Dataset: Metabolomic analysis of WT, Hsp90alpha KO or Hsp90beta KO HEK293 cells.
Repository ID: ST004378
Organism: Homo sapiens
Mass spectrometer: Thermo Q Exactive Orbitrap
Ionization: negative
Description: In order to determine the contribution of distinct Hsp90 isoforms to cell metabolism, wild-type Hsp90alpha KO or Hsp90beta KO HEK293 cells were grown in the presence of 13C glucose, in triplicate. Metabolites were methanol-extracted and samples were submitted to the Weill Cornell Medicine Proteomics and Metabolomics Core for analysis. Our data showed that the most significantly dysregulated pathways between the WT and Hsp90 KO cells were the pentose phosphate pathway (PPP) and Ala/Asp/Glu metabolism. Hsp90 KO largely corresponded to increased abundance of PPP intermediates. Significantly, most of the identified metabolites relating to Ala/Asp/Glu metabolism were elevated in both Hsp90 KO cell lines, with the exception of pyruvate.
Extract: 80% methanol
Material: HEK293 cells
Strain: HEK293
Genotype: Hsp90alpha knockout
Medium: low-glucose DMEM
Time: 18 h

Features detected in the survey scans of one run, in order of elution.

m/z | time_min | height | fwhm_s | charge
272.054 | 11.38 | 4.5e5 | 13 | -
145.998 | 11.38 | 2.7e5 | 13 | -
137.036 | 11.38 | 2.4e5 | 461 | -
128.010 | 11.38 | 2.1e5 | 193 | -
363.098 | 11.38 | 1.5e5 | 13 | -
155.010 | 11.38 | 8.9e4 | 14 | -
331.046 | 11.38 | 7.3e4 | 12 | -
252.000 | 11.38 | 7.1e4 | 11 | -
132.048 | 11.38 | 6.4e4 | 28 | -
131.035 | 11.40 | 4.1e5 | 72 | -
135.045 | 11.40 | 2.5e5 | 54 | -
146.025 | 11.40 | 2.3e5 | 58 | -
245.078 | 11.40 | 2.3e5 | 14 | -
206.002 | 11.40 | 1.0e5 | 18 | -
162.031 | 11.40 | 7.3e4 | 9 | -
162.418 | 11.42 | 1.1e5 | 6 | -
151.062 | 11.42 | 8.5e4 | 6 | -
284.268 | 11.42 | 7.5e4 | 21 | -
329.062 | 11.42 | 7.2e4 | 22 | -
91.031 | 11.42 | 7.1e4 | 30 | -
122.033 | 11.42 | 5.8e4 | 19 | -
115.023 | 11.42 | 5.7e4 | 13 | -
79.956 | 11.42 | 4.0e4 | 8 | -
427.089 | 11.42 | 3.5e4 | 11 | -
132.024 | 11.44 | 3.3e5 | 5 | -
385.059 | 11.44 | 1.3e5 | 13 | -
283.105 | 11.44 | 1.2e5 | 12 | -
300.103 | 11.44 | 1.1e5 | 8 | -
112.015 | 11.44 | 1.0e5 | 12 | -
87.045 | 11.44 | 9.8e4 | 8 | -
276.102 | 11.44 | 8.6e4 | 8 | -
196.029 | 11.44 | 7.8e4 | 11 | -
245.971 | 11.44 | 7.6e4 | 16 | -
84.991 | 11.44 | 6.6e4 | 18 | -
547.121 | 11.44 | 6.3e4 | 11 | -
219.039 | 11.44 | 5.6e4 | 6 | -
157.026 | 11.44 | 5.6e4 | 18 | -
213.026 | 11.44 | 5.4e4 | 22 | -
216.013 | 11.46 | 1.3e5 | 15 | -
99.045 | 11.46 | 9.2e4 | 42 | -
